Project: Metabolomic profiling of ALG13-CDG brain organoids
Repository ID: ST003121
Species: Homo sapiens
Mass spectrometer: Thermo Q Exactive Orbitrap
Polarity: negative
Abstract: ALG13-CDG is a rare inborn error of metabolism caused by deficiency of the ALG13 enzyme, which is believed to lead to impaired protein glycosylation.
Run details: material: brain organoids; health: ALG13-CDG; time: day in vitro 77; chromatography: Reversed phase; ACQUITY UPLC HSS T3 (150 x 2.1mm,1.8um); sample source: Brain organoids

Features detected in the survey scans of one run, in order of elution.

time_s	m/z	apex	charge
837	163.025	9.9e5	-
837	229.033	9.8e5	-
837	71.014	9.6e5	-
837	271.043	5.5e5	-
838	212.075	1.3e7	-
838	161.049	5.1e5	-
839	130.051	8.3e6	-
840	604.071	2.7e6	1
840	246.955	9.6e5	-
840	587.031	7.5e5	1
841	212.075	1.3e7	-
841	232.939	2.5e6	-
841	260.971	1.2e6	-
842	119.035	5.0e6	-
842	89.025	3.9e6	-
843	145.014	3.8e6	-
843	156.030	2.1e6	-
843	565.049	1.2e7	1
843	256.044	3.5e6	1
843	196.023	1.6e6	-
843	132.030	8.7e5	-
843	349.088	7.2e5	-
844	273.966	9.9e6	1
844	218.140	4.4e6	-
844	112.041	2.1e6	-
844	371.070	1.1e6	1
844	312.070	8.2e5	1
845	114.020	4.2e6	-
845	88.041	2.6e6	-
845	274.966	1.0e6	1
845	271.971	5.4e5	-
846	148.033	2.3e6	-
846	147.020	6.1e5	-
847	212.075	1.3e7	-
847	170.046	9.4e5	-
847	174.049	7.0e5	-
847	174.064	6.6e5	-
848	145.014	1.1e7	-
848	174.017	6.8e5	3
848	133.017	5.3e5	-
849	628.057	1.4e6	-
849	195.008	1.5e6	-
850	128.035	3.0e6	-
850	144.067	2.1e6	-
850	170.046	1.1e6	-
850	273.966	8.3e6	-
850	115.042	5.3e5	-
852	141.017	1.3e7	-
852	152.986	1.5e6	-
852	174.048	7.9e5	-
852	176.047	7.3e5	-
853	174.045	2.8e6	-
854	98.061	7.4e5	-
854	141.017	1.5e7	-
854	202.109	9.8e6	-
854	176.039	5.3e6	1
855	270.059	6.3e5	-
855	210.038	1.0e6	-
856	287.981	1.9e6	-
857	101.025	1.7e7	-
857	119.035	5.2e6	-
857	197.043	2.7e6	-
857	254.103	6.9e5	-
858	141.017	1.7e7	-
858	190.018	3.7e6	-
859	116.929	1.3e7	-
859	149.009	1.5e6	-
859	202.109	1.4e7	-
859	200.950	1.5e6	-
860	146.018	4.7e6	-
860	283.043	5.7e5	-
861	145.017	6.1e5	-
862	168.981	9.3e6	-
862	313.017	9.3e5	1
862	355.947	5.2e5	-
863	244.939	4.4e6	-
863	89.025	3.3e6	-
863	248.999	6.4e5	-
863	212.075	1.4e7	-
863	166.996	6.4e6	1
863	218.067	3.0e6	1
863	147.019	1.0e6	-
863	136.077	6.0e5	-
864	168.981	1.7e7	-
864	118.999	1.0e6	-
864	227.017	8.5e5	-
865	145.017	6.3e5	-
866	170.977	8.5e5	-
866	169.985	6.3e5	-
868	116.929	1.5e7	-
868	143.035	1.8e6	-
868	220.065	1.2e6	-
868	189.077	5.9e5	-
869	101.025	1.4e7	-
869	588.076	1.3e6	1
869	116.929	1.4e7	-
869	115.004	7.3e6	-
869	393.072	1.1e6	1
871	116.929	1.6e7	-
871	243.051	7.4e5	-
872	147.030	5.2e6	-
872	210.008	6.4e6	1
873	172.958	1.8e6	-
873	197.007	9.3e5	-
874	116.929	1.6e7	-
874	71.014	6.3e5	-
874	115.004	1.1e7	1
874	130.944	9.8e6	-
875	159.030	3.0e6	1
877	96.960	9.0e6	-
877	215.995	9.4e5	-
878	127.040	5.9e5	-
878	138.971	5.2e5	-
879	130.051	8.4e6	1
879	145.051	2.4e6	-
880	88.041	8.8e5	-
880	201.077	6.3e5	-
880	293.938	4.3e6	1
880	177.041	6.7e5	-
881	188.093	3.9e6	1
881	131.071	1.7e6	1
881	173.009	1.3e6	-
881	159.066	1.1e6	-
882	200.859	5.5e5	-
883	291.980	1.9e6	-
884	332.190	5.3e5	-
885	216.909	3.3e6	-
885	194.928	1.5e7	-
885	98.956	3.8e6	-
885	259.839	2.7e6	-
885	196.923	1.3e6	-
885	98.964	6.8e5	-
886	141.056	1.7e6	-
886	178.963	1.1e6	-
887	218.067	7.7e5	-
887	97.960	6.1e5	-
888	115.040	1.2e7	-
888	196.885	2.3e6	-
888	141.017	1.6e7	-
890	204.051	6.8e5	-
891	141.017	1.6e7	-
891	184.986	1.4e7	-
891	153.056	8.2e6	-
891	155.072	5.6e6	-
891	282.953	4.6e6	-
891	118.942	6.9e5	-
891	187.061	5.5e5	-
892	109.066	1.2e6	-
892	96.962	5.1e5	-
894	558.066	2.3e6	1
895	147.030	3.2e6	-
895	284.911	2.2e6	-
895	113.061	1.5e6	-
895	181.992	1.3e6	-
895	266.958	9.8e5	-
895	275.017	5.9e5	-
895	116.929	1.6e7	-
895	214.181	5.1e6	1
895	205.035	2.7e6	-
895	154.059	7.3e5	-
897	147.030	2.8e6	-
897	268.916	1.0e6	-
898	284.111	6.7e5	-
898	168.991	5.1e6	1
898	156.067	1.3e6	-
899	88.988	7.1e6	1
900	171.066	1.3e6	1
901	280.159	2.1e6	-
901	138.980	6.9e5	-
901	260.150	5.2e5	-
902	173.910	5.5e5	-
902	155.072	7.9e6	1
902	111.082	4.8e6	1
902	206.968	1.0e6	-
903	173.082	7.1e6	1
903	127.077	5.3e6	-
903	147.030	3.2e6	-
903	129.092	9.1e5	-
904	402.995	2.9e6	-
905	200.129	1.3e6	-
910	158.119	4.4e6	1
910	208.134	2.6e6	-
911	185.009	4.2e6	1
911	147.030	2.9e6	-
911	147.020	7.9e5	-
912	113.022	1.5e6	-
912	97.030	5.9e5	-
913	133.014	1.3e7	-
913	119.035	4.3e6	-
913	172.958	1.8e6	-
913	99.007	6.5e5	-
915	158.893	6.4e5	-
915	130.944	1.0e7	-
917	175.098	7.6e6	1
917	119.035	4.5e6	-
917	94.981	2.4e6	-
917	108.996	1.2e6	-
917	116.929	1.6e7	-
917	133.014	1.5e7	-
917	223.020	1.4e6	-
